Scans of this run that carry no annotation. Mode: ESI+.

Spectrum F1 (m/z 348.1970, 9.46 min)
dominant (> 60 %): 219.176	348.196. major (25–60 %): 335.151. minor (5–25 %): 112.023	127.003	161.096	193.035	203.142	204.141	220.184	221.092	236.122	258.183	259.161	261.073	267.130	302.884	307.267	310.699	313.084	317.138	318.142	324.074	331.215	336.158	337.164	337.202	337.273.

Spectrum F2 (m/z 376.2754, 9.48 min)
dominant (> 60 %): 376.274. major (25–60 %): 244.151	339.219	348.682. minor (5–25 %): 93.070	131.000	149.011	235.054	265.248	290.900	309.905	319.190	337.205	340.223	341.214	346.254	347.858	358.269.

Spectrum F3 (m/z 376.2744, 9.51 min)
dominant (> 60 %): 357.268. major (25–60 %): 339.222	376.275. minor (5–25 %): 131.002	149.014	180.087	199.027	219.187	223.050	321.215	324.694	331.222	345.232	348.886	357.764.

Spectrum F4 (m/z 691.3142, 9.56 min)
dominant (> 60 %): 691.314. minor (5–25 %): 552.518	553.252.

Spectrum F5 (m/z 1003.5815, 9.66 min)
dominant (> 60 %): 659.286. major (25–60 %): 660.290. minor (5–25 %): 367.280	661.289	1003.587. trace (≤ 5 %): 677.289	828.409	828.922.

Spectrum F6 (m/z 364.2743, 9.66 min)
dominant (> 60 %): 364.274. major (25–60 %): 327.223. minor (5–25 %): 123.114	130.998	149.006	158.966	171.971	187.133	223.052	238.156	288.898	307.094	309.204	310.209	314.713	315.705	328.215	337.187	343.273	343.816	345.236	345.762	346.237	362.245.

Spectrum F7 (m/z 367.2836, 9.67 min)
dominant (> 60 %): 367.282. minor (5–25 %): 112.990	130.999	327.216	337.213	350.274. trace (≤ 5 %): 112.028	147.118	196.142	213.081	223.054	230.932	281.227	293.166	299.220	300.889	303.106	309.209	317.142	319.732	345.224	345.250	345.756	356.136	357.058	364.769	365.143	365.289.

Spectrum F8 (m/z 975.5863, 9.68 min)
dominant (> 60 %): 659.287. major (25–60 %): 660.290. minor (5–25 %): 339.287	340.290	661.296	975.581. trace (≤ 5 %): 345.216	346.214	394.826	452.255	637.312	659.449	661.526	662.284	677.154	677.294.

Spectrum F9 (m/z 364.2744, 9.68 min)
dominant (> 60 %): 343.276	343.764	364.277. major (25–60 %): 142.053	147.120	174.989	249.120	300.887	314.093	327.226	328.385	333.722	337.207	345.208	345.257	346.255	356.239. minor (5–25 %): 223.048	226.949	362.378.

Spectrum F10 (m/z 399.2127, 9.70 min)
dominant (> 60 %): 399.210. minor (5–25 %): 299.223	317.241	338.135	359.870	373.265	376.651	377.160. trace (≤ 5 %): 161.033	179.134	267.133	279.204	281.218	287.037	290.923	292.060	294.870	314.702	318.240	323.294	365.141	366.148	368.147	374.146	374.261	376.271	378.769	380.911.

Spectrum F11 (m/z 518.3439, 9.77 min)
dominant (> 60 %): 518.341. major (25–60 %): 270.323	515.406. minor (5–25 %): 177.110	346.209	363.234	381.136	392.772	403.221	436.807	454.829	458.791	477.215	478.121	493.194	498.490	515.352	516.336	516.382.

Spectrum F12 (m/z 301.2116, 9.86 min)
dominant (> 60 %): 301.211. major (25–60 %): 258.250. minor (5–25 %): 240.239	276.937. trace (≤ 5 %): 212.240	257.245	260.254.

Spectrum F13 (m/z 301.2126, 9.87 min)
dominant (> 60 %): 301.212. major (25–60 %): 258.250. minor (5–25 %): 226.113	239.238	240.245	242.251	257.246	259.254	276.262. trace (≤ 5 %): 212.232	275.263.

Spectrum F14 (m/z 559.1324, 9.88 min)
dominant (> 60 %): 301.212. major (25–60 %): 302.215	559.131. minor (5–25 %): 303.215. trace (≤ 5 %): 151.159	222.071	227.119	254.126	292.261	323.249	440.316	527.201.

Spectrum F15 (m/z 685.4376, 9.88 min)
dominant (> 60 %): 685.438. minor (5–25 %): 111.118	226.224	244.135	295.190	301.231	313.200	339.283	345.206	363.221	365.301	366.312	381.274	382.268	422.882	427.267	515.866	615.087	637.506	638.521	641.408	642.401	643.496	649.612	683.448	683.527.

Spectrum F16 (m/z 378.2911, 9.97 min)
dominant (> 60 %): 378.290. minor (5–25 %): 112.028	223.049	245.158	341.236	359.247. trace (≤ 5 %): 103.025	114.020	121.030	131.001	149.009	167.020	182.102	224.051	232.825	241.060	267.268	323.225	324.230	327.402	331.212	341.294	342.239	354.770	357.271	360.249	361.248	376.791.

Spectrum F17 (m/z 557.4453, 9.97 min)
dominant (> 60 %): 378.289. major (25–60 %): 245.160	378.791. minor (5–25 %): 112.028	223.050	341.237	379.293	557.443. trace (≤ 5 %): 121.035	131.001	217.153	246.162	323.226	359.250	379.795	380.289	380.786	415.273	433.283.

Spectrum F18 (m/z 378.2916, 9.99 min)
dominant (> 60 %): 378.290. minor (5–25 %): 112.028	131.001	223.049	245.159	323.225	341.237	359.245. trace (≤ 5 %): 94.019	103.024	111.840	112.987	113.029	121.032	149.013	224.051	225.154	246.160	247.153	307.231	323.116	324.231	328.251	331.227	332.227	342.242	345.228	360.253.

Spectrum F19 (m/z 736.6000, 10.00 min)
dominant (> 60 %): 381.299. minor (5–25 %): 378.290	378.792	382.301	557.444	557.946. trace (≤ 5 %): 245.159	379.291	383.305	558.446.

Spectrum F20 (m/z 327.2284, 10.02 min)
dominant (> 60 %): 327.228. minor (5–25 %): 135.121	233.951	248.245	284.258	295.205	325.228. trace (≤ 5 %): 164.155	265.254	284.303	286.276	307.167.

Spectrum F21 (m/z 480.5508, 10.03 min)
dominant (> 60 %): 480.549. minor (5–25 %): 232.943	277.195	287.145	314.221	321.206	323.227	324.226	339.221	340.255	340.758	341.232	342.237	357.165	357.230	359.245	381.296	440.129	443.258	478.254	478.299.

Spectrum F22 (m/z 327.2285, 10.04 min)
dominant (> 60 %): 327.226. minor (5–25 %): 130.129	139.108	266.257	284.111	284.298	285.283	303.293	317.220. trace (≤ 5 %): 102.091	181.048	248.242	267.177	313.215	325.205	325.267.

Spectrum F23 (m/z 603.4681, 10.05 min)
dominant (> 60 %): 339.219. major (25–60 %): 321.209	357.233	603.467. minor (5–25 %): 184.075	322.214	327.226	340.222	341.231	359.231. trace (≤ 5 %): 284.292	323.211	358.237	601.436.

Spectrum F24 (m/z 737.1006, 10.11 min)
dominant (> 60 %): 381.300. major (25–60 %): 382.302. minor (5–25 %): 378.290	378.791	557.443	557.945. trace (≤ 5 %): 245.159	379.293	383.303	558.445.

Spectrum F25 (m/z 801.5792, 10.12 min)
dominant (> 60 %): 323.224	341.237	359.247	443.267	755.572. major (25–60 %): 397.262	444.270	756.575	801.571. minor (5–25 %): 177.011	324.228	342.242	343.237	360.250	361.249	381.303	398.262	415.275	433.283	445.273	461.277	576.420	681.537	682.538	757.571. trace (≤ 5 %): 325.228	416.286	462.289.

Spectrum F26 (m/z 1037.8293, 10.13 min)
dominant (> 60 %): 679.515. major (25–60 %): 680.520	1037.822. minor (5–25 %): 321.207	323.227	327.231	339.223	340.221	341.236	357.231	359.244	381.300	397.260	415.269	416.273	417.274	679.413	679.688	681.525	682.530	685.434	686.432	755.572	756.581	1035.498. trace (≤ 5 %): 324.229	341.310	803.466.

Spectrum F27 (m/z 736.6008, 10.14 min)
dominant (> 60 %): 381.301. major (25–60 %): 378.291	382.303. minor (5–25 %): 378.792	557.444	557.945. trace (≤ 5 %): 245.159	379.293	381.948	383.304	558.447.

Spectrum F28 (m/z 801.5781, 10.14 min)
dominant (> 60 %): 341.236	359.246	443.267. major (25–60 %): 323.226	397.262	444.269	755.569	801.577. minor (5–25 %): 131.001	324.224	342.237	360.249	381.296	398.265	415.274	447.267	447.324	449.287	461.279	756.573	757.582	759.555	763.543	799.563. trace (≤ 5 %): 445.273	462.281	484.254	682.531.

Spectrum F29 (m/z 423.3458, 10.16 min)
dominant (> 60 %): 423.343. minor (5–25 %): 113.012	339.232	359.247	382.298. trace (≤ 5 %): 133.042	161.025	288.922	421.252.

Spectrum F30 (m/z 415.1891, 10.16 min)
dominant (> 60 %): 415.187. minor (5–25 %): 116.052	118.046	172.115. trace (≤ 5 %): 313.195	413.269	413.373.

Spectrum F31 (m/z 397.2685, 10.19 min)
dominant (> 60 %): 378.290	378.790. minor (5–25 %): 112.028	131.000	149.011	208.139	217.143	223.049	323.227	341.238	342.241	359.247	360.260	379.291	380.287	387.300. trace (≤ 5 %): 109.104	112.993	245.161	254.165	327.218	377.247	379.787	380.804	387.270	388.795	395.209	395.308.

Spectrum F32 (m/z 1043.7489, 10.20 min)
dominant (> 60 %): 685.432. major (25–60 %): 686.437. minor (5–25 %): 327.241	339.868	345.242	359.257	381.301	382.300	461.667	687.431	1043.754. trace (≤ 5 %): 328.232	353.259	494.544	690.542.

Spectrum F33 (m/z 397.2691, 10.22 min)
dominant (> 60 %): 378.289. major (25–60 %): 378.791. minor (5–25 %): 112.027	131.001	223.050	245.159	323.226	341.236	359.246	379.295. trace (≤ 5 %): 149.013	167.018	296.879	327.227	342.242	360.247	378.363	378.727	378.920	379.796	380.291	380.803	387.295	394.362	395.190.

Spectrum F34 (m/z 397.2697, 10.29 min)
dominant (> 60 %): 378.291. major (25–60 %): 378.793. minor (5–25 %): 112.027	131.000	149.006	167.022	191.028	223.050	245.162	323.226	327.216	341.237	342.248	345.229	359.240	359.316	360.252	369.246	373.875	374.296	379.295	387.300. trace (≤ 5 %): 346.224	387.263	395.368.

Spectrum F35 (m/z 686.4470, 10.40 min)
dominant (> 60 %): 686.444. minor (5–25 %): 233.164	296.306	378.793	434.244. trace (≤ 5 %): 327.223	328.231	385.160	546.470	642.436	644.470	645.477.

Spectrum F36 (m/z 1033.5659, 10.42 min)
dominant (> 60 %): 675.262. major (25–60 %): 381.300	676.270. minor (5–25 %): 382.305	385.229	407.143	665.972	677.243	677.280	678.274	952.228	1033.562.

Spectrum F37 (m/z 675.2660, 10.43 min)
dominant (> 60 %): 407.143	675.264. minor (5–25 %): 222.904	314.710	357.723	408.144	409.143	425.148. trace (≤ 5 %): 323.222	339.222	341.249	361.288	410.139	426.150.

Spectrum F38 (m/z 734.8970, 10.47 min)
dominant (> 60 %): 381.298. minor (5–25 %): 184.074	341.259	375.285	378.288	382.314	557.441	664.435	731.482	732.589	734.894.

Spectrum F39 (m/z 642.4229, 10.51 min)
dominant (> 60 %): 642.423. major (25–60 %): 573.413. minor (5–25 %): 146.094	286.925	473.108	516.837	574.423	595.398	640.496.

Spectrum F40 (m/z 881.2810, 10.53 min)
dominant (> 60 %): 471.105	473.103. major (25–60 %): 472.108. minor (5–25 %): 116.054	128.146	172.116	474.109	475.098. trace (≤ 5 %): 94.073	173.120	174.112	286.033	287.042	290.021	396.157	397.149	423.205	475.322	522.597	525.175.

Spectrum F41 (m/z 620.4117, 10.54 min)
dominant (> 60 %): 620.410. minor (5–25 %): 341.233	438.773	495.217	602.937	617.407	617.448	618.440. trace (≤ 5 %): 440.270.

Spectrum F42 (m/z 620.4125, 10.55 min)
dominant (> 60 %): 620.409. minor (5–25 %): 440.769	486.892	532.767	556.650	617.404	618.407	618.466. trace (≤ 5 %): 617.461.

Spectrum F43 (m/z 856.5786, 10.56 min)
dominant (> 60 %): 856.576. minor (5–25 %): 226.948	283.016	494.567	668.494. trace (≤ 5 %): 495.581.

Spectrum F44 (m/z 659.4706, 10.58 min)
dominant (> 60 %): 659.468. minor (5–25 %): 311.122	381.287	529.362	607.393	643.377	656.414. trace (≤ 5 %): 236.237	495.255	550.768	588.430.

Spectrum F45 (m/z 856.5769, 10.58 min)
dominant (> 60 %): 856.575. minor (5–25 %): 184.077	283.014	309.101	494.572	495.359	495.574	818.544	853.569.

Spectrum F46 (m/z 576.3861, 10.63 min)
dominant (> 60 %): 576.384. minor (5–25 %): 223.049	392.860	409.237	518.950	573.415	573.911. trace (≤ 5 %): 184.888	341.308	419.236	573.359.

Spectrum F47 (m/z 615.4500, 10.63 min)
dominant (> 60 %): 615.445. major (25–60 %): 555.382. minor (5–25 %): 104.109	468.319	556.390	557.376	572.201	573.418	578.443. trace (≤ 5 %): 146.977	512.355	613.429.

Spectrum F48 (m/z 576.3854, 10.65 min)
dominant (> 60 %): 576.387. minor (5–25 %): 240.911	451.819	465.234	466.250	528.797	532.776	533.247	573.427	574.432.

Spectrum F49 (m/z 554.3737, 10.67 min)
dominant (> 60 %): 554.370. minor (5–25 %): 245.156. trace (≤ 5 %): 140.962	222.912	231.119	240.919	300.918	330.880	378.282	442.893	466.846	512.868	525.889	551.632	552.358	552.558	552.630.

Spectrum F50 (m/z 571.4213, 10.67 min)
dominant (> 60 %): 226.953	240.271	322.862	398.840	420.812	476.842	507.846	551.505	569.406.

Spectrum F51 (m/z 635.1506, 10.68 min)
dominant (> 60 %): 633.148. major (25–60 %): 635.151. minor (5–25 %): 226.948	234.895	261.021	264.268	598.921	633.350	633.448. trace (≤ 5 %): 380.241	546.396.

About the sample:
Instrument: maXis
Method: C18 reversed-phase UPLC, maXis Q-TOF, positive ESI
Clinical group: chronic periodontitis
Time: baseline (visit 1)
Project: Periodontitis
Accession: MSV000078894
